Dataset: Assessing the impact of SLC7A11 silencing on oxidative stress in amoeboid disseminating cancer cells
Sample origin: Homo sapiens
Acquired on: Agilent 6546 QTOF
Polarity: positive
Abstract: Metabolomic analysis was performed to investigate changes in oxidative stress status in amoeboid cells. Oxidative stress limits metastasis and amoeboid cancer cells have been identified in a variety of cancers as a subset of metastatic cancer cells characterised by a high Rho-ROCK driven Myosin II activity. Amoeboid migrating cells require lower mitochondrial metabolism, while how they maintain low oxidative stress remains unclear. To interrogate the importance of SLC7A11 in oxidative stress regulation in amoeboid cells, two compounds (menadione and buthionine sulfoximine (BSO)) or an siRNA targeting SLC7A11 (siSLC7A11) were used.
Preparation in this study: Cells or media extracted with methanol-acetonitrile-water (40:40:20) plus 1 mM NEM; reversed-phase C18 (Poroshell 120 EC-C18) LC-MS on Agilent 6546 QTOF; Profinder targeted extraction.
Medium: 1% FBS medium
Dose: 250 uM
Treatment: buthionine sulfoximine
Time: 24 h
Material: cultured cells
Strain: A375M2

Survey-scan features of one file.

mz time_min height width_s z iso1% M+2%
414.839 2.58 2.6e4 80 - - -
226.896 2.58 1.6e4 43 - - -
274.896 2.58 7.8e3 33 - - -
334.863 2.58 7.6e3 30 - - -
318.897 2.58 6.5e3 42 - - -
233.890 2.61 9.0e3 48 - - -
340.845 2.61 6.1e3 46 - - -
102.925 2.63 4.4e4 109 - - -
176.091 2.63 9.5e3 21 - - -
436.821 2.63 7.9e3 57 - - -
582.271 2.63 7.8e3 9 1 43 -
306.888 2.63 7.1e3 45 - - -
185.892 2.63 7.0e3 32 - - -
642.737 2.63 6.4e3 63 - - -
380.867 2.64 1.2e4 44 - - -
228.923 2.66 1.2e4 78 - - -
296.916 2.66 9.1e3 56 - - -
352.872 2.66 8.2e3 39 - - -
218.909 2.69 1.3e4 55 - - -
206.928 2.71 8.2e3 4 - - -
218.948 2.71 6.8e3 12 - - -
118.947 2.73 1.9e4 18 - - -
364.890 2.73 6.4e3 13 - - -
416.871 2.73 5.9e3 13 - - -
199.940 2.74 1.8e4 14 1 23 -
396.872 2.74 1.2e4 12 1 40 -
182.926 2.74 1.1e4 13 - - -
220.921 2.74 8.1e3 16 - - -
287.914 2.74 7.5e3 12 - - -
189.934 2.74 7.2e3 10 - - -
317.875 2.74 6.0e3 11 - - -
217.913 2.76 1.2e4 13 - - -
288.910 2.76 1.0e4 14 - - -
258.918 2.76 9.5e3 12 - - -
120.953 2.76 9.5e3 13 - - -
210.920 2.76 9.3e3 11 2 30 -
288.896 2.76 8.1e3 13 - - -
309.884 2.76 7.9e3 10 2 48 -
316.880 2.76 6.0e3 15 - - -
307.940 2.78 1.5e4 12 - - -
111.459 2.78 1.1e4 11 - - -
209.924 2.78 1.1e4 12 - - -
464.846 2.78 8.2e3 12 - - -
266.926 2.79 1.5e4 15 1 22 -
144.945 2.79 1.3e4 11 - - -
181.930 2.79 1.2e4 13 - - -
130.948 2.79 1.1e4 12 - - -
336.894 2.79 9.8e3 13 - - -
334.889 2.79 7.9e3 11 - - -
131.471 2.79 7.8e3 11 - - -
210.425 2.79 6.4e3 7 - - -
309.888 2.79 6.2e3 11 - - -
286.913 2.81 4.0e4 13 - - -
111.009 2.81 1.5e4 12 - - -
101.953 2.81 9.9e3 11 - - -
145.945 2.81 6.6e3 10 - - -
102.950 2.81 6.3e3 11 - - -
102.942 2.83 3.3e4 13 1 14 -
100.963 2.83 2.1e4 13 1 15 -
112.006 2.83 1.7e4 12 - - -
111.957 2.83 1.0e4 11 - - -
308.890 2.83 5.9e3 12 - - -
108.961 2.84 4.2e4 10 - - -
200.937 2.84 1.8e4 14 - - -
220.909 2.84 1.2e4 12 - - -
243.911 2.84 8.7e3 10 2 49 -
139.973 2.84 6.9e3 7 - - -
309.939 2.84 6.8e3 11 - - -
282.892 2.86 4.1e4 14 1 17 22
138.972 2.86 1.9e4 10 - - -
109.962 2.86 1.4e4 9 - - -
425.197 2.86 1.3e4 20 1 23 -
208.908 2.86 8.9e3 13 - - -
244.910 2.86 7.3e3 10 2 36 -
152.934 2.86 6.9e3 12 - - -
238.919 2.86 6.9e3 11 - - -
162.919 2.86 6.5e3 14 - - -
251.900 2.86 6.5e3 12 - - -
140.969 2.86 6.3e3 10 - - -
222.941 2.86 6.3e3 9 - - -
268.946 2.86 6.0e3 10 - - -
183.963 2.88 4.4e4 10 - - -
350.866 2.88 9.5e3 12 - - -
236.887 2.88 9.1e3 16 - - -
282.904 2.88 6.5e3 20 - - -
312.919 2.89 5.8e3 7 - - -
221.123 2.93 1.3e4 5 - - -
204.956 2.93 8.1e3 4 - - -
310.889 2.93 7.1e3 8 - - -
328.269 2.93 6.5e3 19 - - -
272.943 2.94 1.8e4 5 1 16 -
126.127 2.94 1.5e4 7 - - -
246.118 2.94 1.2e4 5 - - -
278.899 2.94 9.8e3 4 - - -
288.920 2.94 9.5e3 5 - - -
346.886 2.94 8.2e3 6 - - -
340.930 2.94 6.2e3 4 - - -
300.894 2.96 1.2e4 4 - - -
232.906 2.96 1.2e4 4 - - -
368.881 2.96 1.1e4 4 - - -
332.873 2.96 1.1e4 5 - - -
408.917 2.96 9.1e3 4 - - -
468.848 2.96 8.6e3 6 - - -
436.868 2.96 8.3e3 5 - - -
640.829 2.96 8.2e3 4 - - -
776.802 2.96 7.9e3 5 - - -
844.791 2.96 7.2e3 4 - - -
708.815 2.96 7.1e3 5 - - -
572.841 2.96 7.0e3 4 - - -
286.880 2.98 3.4e4 4 - - -
430.912 2.98 3.3e4 4 - - -
264.897 2.98 2.8e4 5 - - -
362.925 2.98 2.6e4 4 - - -
354.866 2.98 2.5e4 4 - - -
490.840 2.98 2.4e4 4 - - -
242.923 2.98 2.2e4 4 - - -
422.854 2.98 2.0e4 4 - - -
770.847 2.98 2.0e4 4 - - -
158.963 2.98 2.0e4 6 - - -
838.835 2.98 1.9e4 4 - - -
566.886 2.98 1.8e4 4 - - -
626.815 2.98 1.8e4 4 - - -
498.899 2.98 1.8e4 5 - - -
634.872 2.98 1.8e4 4 - - -
558.828 2.98 1.6e4 4 - - -
694.802 2.98 1.5e4 4 - - -
762.789 2.98 1.5e4 4 - - -
906.822 2.98 1.4e4 4 - - -
830.776 2.98 1.3e4 4 - - -
898.763 2.98 9.4e3 4 - - -
974.808 2.98 9.4e3 4 - - -
332.884 2.98 9.1e3 5 - - -
400.860 2.98 7.2e3 7 - - -
604.824 2.98 7.0e3 5 - - -
876.769 2.98 6.1e3 4 - - -
702.860 2.99 2.3e4 4 - - -
191.076 2.99 1.4e4 7 - - -
254.898 3.01 4.0e4 3 - - -
322.885 3.01 2.9e4 3 - - -
736.770 3.01 7.7e3 4 - - -
288.859 3.03 2.0e4 4 - - -
328.851 3.03 1.8e4 4 - - -
306.869 3.03 1.3e4 4 - - -
180.903 3.03 9.9e3 4 - - -
244.868 3.06 7.9e3 5 - - -
256.820 3.16 6.6e3 4 - - -
254.822 3.16 5.8e3 5 - - -
441.175 3.18 1.3e4 3 - - -
206.054 3.18 1.3e4 10 - - -
463.156 3.18 8.6e3 3 - - -
180.903 3.18 6.1e3 5 - - -
166.062 3.19 4.0e4 6 1 6 -
191.039 3.19 3.9e4 5 1 5 -
164.929 3.19 3.5e4 14 - - -
515.211 3.19 2.6e4 4 - - -
296.065 3.19 2.2e4 4 1 10 11
259.124 3.19 9.7e3 6 - - -
338.049 3.19 6.0e3 4 - - -
164.029 3.21 1.2e4 5 - - -
537.191 3.21 1.2e4 5 - - -
130.049 3.21 1.1e4 10 - - -
383.114 3.23 1.0e4 9 1 26 -
219.025 3.23 7.3e3 12 - - -
169.057 3.24 6.6e3 10 - - -
405.021 3.26 1.1e4 6 1 16 -
205.066 3.26 7.8e3 5 - - -
355.945 3.26 6.4e3 8 - - -
192.023 3.28 4.3e4 6 1 9 -
102.054 3.28 1.5e4 7 1 7 -
170.042 3.28 1.4e4 5 - - -
333.963 3.28 1.3e4 6 - - -
212.042 3.28 1.0e4 5 - - -
383.040 3.28 7.7e3 5 - - -
271.963 3.28 7.0e3 9 - - -
214.005 3.29 4.2e4 8 1 8 11
674.031 3.29 1.6e4 6 1 22 -
140.067 3.29 6.7e3 4 - - -
652.050 3.31 1.9e4 6 1 22 9
142.947 3.31 1.6e4 11 - - -
630.068 3.31 1.2e4 6 1 14 -
426.989 3.31 1.2e4 7 1 10 -
204.086 3.31 9.7e3 5 - - -
125.046 3.33 7.6e3 6 - - -
119.060 3.33 7.2e3 7 - - -
265.110 3.34 8.7e3 5 - - -
113.029 3.36 3.9e4 6 - - -
126.036 3.36 1.1e4 6 1 14 -
123.068 3.36 8.1e3 6 - - -
354.076 3.38 3.1e4 5 1 13 -
197.137 3.38 1.3e4 9 - - -
314.083 3.39 2.4e4 6 1 20 -
365.104 3.39 1.8e4 9 1 15 9
274.091 3.39 1.7e4 6 1 19 -
292.101 3.39 1.3e4 6 - - -
595.928 3.39 1.1e4 11 1 24 -
184.081 3.39 9.9e3 6 - - -
552.964 3.39 8.8e3 11 1 32 -
254.196 3.41 2.3e4 9 - - -
1036.975 3.41 1.0e4 5 1 33 -
1058.957 3.41 9.3e3 7 1 35 -
